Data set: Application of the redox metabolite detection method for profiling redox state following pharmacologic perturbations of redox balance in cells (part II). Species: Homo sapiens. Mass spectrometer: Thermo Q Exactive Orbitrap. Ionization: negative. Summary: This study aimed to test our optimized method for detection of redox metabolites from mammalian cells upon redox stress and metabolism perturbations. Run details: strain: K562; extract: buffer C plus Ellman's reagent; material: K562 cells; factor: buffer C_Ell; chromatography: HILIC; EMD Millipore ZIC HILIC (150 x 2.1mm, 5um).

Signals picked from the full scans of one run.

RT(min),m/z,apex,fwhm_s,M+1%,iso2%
9.10,387.068,7.4e4,6,-,-
9.10,402.166,7.2e4,6,-,-
9.10,314.019,7.0e4,5,-,-
9.10,286.981,6.9e4,6,-,-
9.10,312.173,6.8e4,6,-,-
9.12,316.035,2.6e5,12,-,-
9.12,390.049,8.9e4,11,-,-
9.14,166.023,8.6e5,32,-,-
9.14,167.044,8.1e5,11,-,-
9.14,218.067,7.5e5,9,-,-
9.14,109.041,4.4e5,11,-,-
9.14,292.059,2.9e5,6,-,-
9.14,227.202,2.3e5,5,24,-
9.14,339.057,2.1e5,9,-,-
9.14,125.036,1.6e5,9,-,-
9.14,395.065,1.2e5,9,-,-
9.14,454.031,1.1e5,6,-,-
9.14,261.150,9.7e4,6,-,-
9.14,254.034,9.2e4,8,-,-
9.14,342.056,9.1e4,6,-,-
9.14,365.137,8.7e4,6,-,-
9.14,459.086,7.9e4,6,-,-
9.16,432.049,9.1e5,11,19,-
9.17,375.038,5.5e5,9,26,-
9.17,343.077,3.7e5,6,-,-
9.17,129.039,3.3e5,9,-,-
9.17,382.064,3.2e5,10,-,-
9.17,220.179,2.7e5,35,-,-
9.17,366.040,1.8e5,13,-,-
9.17,264.161,1.4e5,6,-,-
9.17,305.065,1.0e5,15,-,-
9.17,665.071,9.4e4,9,-,-
9.17,320.066,8.8e4,9,-,-
9.17,323.062,8.8e4,9,-,-
9.17,259.057,8.2e4,9,-,-
9.21,341.052,5.7e5,12,-,-
9.21,458.082,3.6e5,19,-,-
9.21,297.047,2.6e5,6,-,-
9.21,393.049,2.0e5,9,-,-
9.25,125.006,8.1e5,9,-,-
9.25,114.020,8.1e5,9,-,-
9.25,514.017,2.5e5,6,-,-
9.28,624.069,8.6e5,9,8,9
9.28,79.957,6.2e5,11,-,-
9.28,351.035,5.0e5,15,-,-
9.28,350.050,4.4e5,9,-,-
9.28,498.041,3.9e5,6,-,-
9.28,361.048,3.5e5,6,-,-
9.30,646.052,6.1e4,17,-,-
9.30,335.096,6.0e4,28,-,-
9.32,432.924,3.6e5,6,-,-
9.34,647.140,6.7e4,11,-,-
9.35,157.014,8.8e5,19,-,-
9.35,351.080,4.2e5,11,-,-
9.37,351.040,2.1e5,15,-,-
9.37,521.034,1.2e5,19,-,-
9.37,351.087,9.9e4,15,-,-
9.37,375.015,8.4e4,19,-,-
9.39,175.341,1.1e6,15,-,-
9.39,88.040,1.0e6,11,-,-
9.39,83.014,7.5e5,17,-,-
9.39,231.062,6.3e5,13,2,-
9.39,581.102,3.2e5,6,-,-
9.41,577.235,6.1e4,17,-,-
9.42,86.001,9.0e5,17,-,-
9.42,549.059,7.7e5,11,12,-
9.42,253.002,6.3e5,12,-,-
9.42,371.084,4.6e5,6,-,-
9.42,261.073,4.1e5,11,5,-
9.42,536.030,3.3e5,6,-,-
9.46,393.014,6.1e5,7,4,3
9.46,565.038,5.5e5,9,10,-
9.46,234.992,3.7e5,6,-,-
9.46,603.085,2.9e5,9,-,-
9.48,501.217,7.8e4,19,33,-
9.48,520.036,6.4e4,11,-,-
9.49,315.013,1.1e6,9,3,-
9.49,478.069,5.7e5,10,5,-
9.49,535.028,4.9e5,28,-,-
9.49,506.097,3.7e5,6,-,-
9.49,387.034,3.2e5,6,-,-
9.49,342.055,2.9e5,6,-,-
9.49,391.033,2.5e5,9,-,-
9.49,571.055,2.3e5,6,-,-
9.49,421.226,1.9e5,6,-,-
9.51,685.138,7.0e4,9,-,-
9.51,324.094,6.8e4,11,-,-
9.53,197.007,9.3e5,9,-,-
9.53,207.015,8.5e5,11,-,-
9.53,396.999,4.2e5,15,-,-
9.53,573.032,4.0e5,6,29,-
9.53,375.038,3.9e5,9,-,-
9.53,78.958,3.1e5,11,-,-
9.53,389.015,2.4e5,13,-,-
9.53,663.153,2.1e5,9,13,-
9.53,529.087,2.0e5,11,15,-
9.53,397.130,1.7e5,11,7,-
9.53,346.057,1.5e5,6,-,-
9.53,383.048,1.2e5,6,-,-
9.53,487.202,1.2e5,17,-,-
9.55,639.155,7.8e4,6,-,-
9.57,182.009,1.0e6,11,-,-
9.57,138.020,6.5e5,21,-,-
9.57,115.077,6.1e5,265,-,-
9.57,130.088,4.3e5,60,-,-
9.57,483.106,3.8e5,7,-,-
9.57,119.035,3.5e5,15,-,-
9.57,101.061,3.0e5,9,-,-
9.57,81.046,2.2e5,80,-,-
9.57,225.100,1.6e5,13,-,-
9.57,267.073,1.5e5,4,-,-
9.57,393.049,1.4e5,11,10,-
9.57,265.083,1.3e5,6,-,-
9.57,264.161,1.0e5,6,-,-
9.57,389.004,1.0e5,17,-,-
9.57,577.569,9.6e4,6,-,-
9.60,390.082,9.2e5,10,19,-
9.60,341.052,9.0e5,12,-,-
9.60,102.056,8.1e5,9,-,-
9.60,309.019,4.3e5,14,5,2
9.60,690.174,3.8e5,11,22,-
9.60,148.033,3.0e5,9,-,-
9.60,293.176,2.8e5,7,-,-
9.60,122.033,2.6e5,39,-,-
9.60,573.148,2.2e5,6,-,-
9.60,305.052,1.5e5,11,-,-
9.60,339.058,1.5e5,9,-,-
9.60,432.925,1.4e5,5,-,-
9.60,349.042,1.4e5,6,-,-
9.60,239.060,1.4e5,6,-,-
9.60,251.052,1.4e5,11,-,-
9.60,550.118,1.2e5,9,9,-
9.60,226.018,1.1e5,6,-,-
9.60,396.961,9.9e4,6,-,-
9.60,556.108,9.3e4,6,-,-
9.60,321.001,8.8e4,6,-,-
9.60,245.039,8.8e4,6,-,-
9.60,533.116,8.0e4,6,-,-
9.60,380.061,7.1e4,6,-,-
9.60,537.022,6.9e4,21,-,-
9.60,470.166,6.4e4,4,-,-
9.62,229.959,1.3e5,31,-,-
9.62,307.115,7.7e4,9,-,-
9.64,717.193,6.3e5,11,-,-
9.64,307.074,5.0e5,11,2,2
9.64,287.102,3.8e5,6,-,-
9.64,166.054,2.6e5,19,-,-
9.64,220.033,2.4e5,11,-,-
9.64,428.130,2.3e5,11,-,-
9.64,84.009,1.7e5,180,-,-
9.64,314.113,1.5e5,11,-,-
9.64,328.129,1.4e5,9,-,-
9.64,449.108,1.0e5,13,-,-
9.64,265.020,1.0e5,6,-,-
9.64,666.173,9.9e4,9,-,-
9.64,317.033,8.6e4,4,-,-
9.64,484.109,7.8e4,11,-,-
9.64,513.126,6.6e4,6,-,-
9.64,312.086,6.6e4,9,-,-
9.66,397.115,4.1e5,8,5,-
9.66,344.061,2.6e5,14,-,-
9.66,257.091,2.2e5,9,-,-
9.67,95.962,1.0e6,13,-,-
9.67,365.126,8.2e5,10,-,-
9.67,146.039,8.2e5,9,-,-
9.67,174.032,5.7e5,9,-,-
9.67,226.049,5.4e5,11,1,-
9.67,154.062,5.0e5,43,-,-
9.67,167.035,4.9e5,17,-,-
9.67,337.094,4.7e5,11,4,-
9.67,351.094,3.3e5,11,6,-
9.67,900.261,3.0e5,11,-,-
9.67,185.969,3.0e5,19,-,-
9.67,110.985,2.8e5,11,-,-
9.67,98.974,2.5e5,15,-,-
9.67,445.092,2.4e5,7,4,-
9.67,233.155,2.1e5,15,-,-
9.67,374.087,1.6e5,11,-,-
9.67,338.074,1.5e5,6,-,-
9.67,242.080,1.5e5,9,-,-
9.67,245.056,1.5e5,9,-,-
9.67,146.065,1.4e5,13,-,-
9.67,294.052,1.3e5,9,-,-
9.67,337.042,1.2e5,9,-,-
9.67,243.075,9.9e4,6,14,-
9.67,473.081,9.7e4,6,-,-
9.67,229.060,9.5e4,6,-,-
9.67,371.067,9.4e4,6,-,-
9.67,353.009,9.1e4,6,-,-
9.67,254.079,8.8e4,6,-,-
9.69,534.161,1.0e5,11,-,-
9.69,512.179,6.5e4,11,-,-
9.71,174.048,7.6e5,13,-,-
9.71,218.036,6.0e5,13,-,-
9.71,688.215,5.9e5,9,23,6
9.71,505.145,5.3e5,10,30,-
9.71,147.043,4.8e5,11,-,-
9.71,659.234,4.4e5,6,18,-
9.71,123.993,4.3e5,13,-,-
9.71,200.069,4.1e5,13,-,-
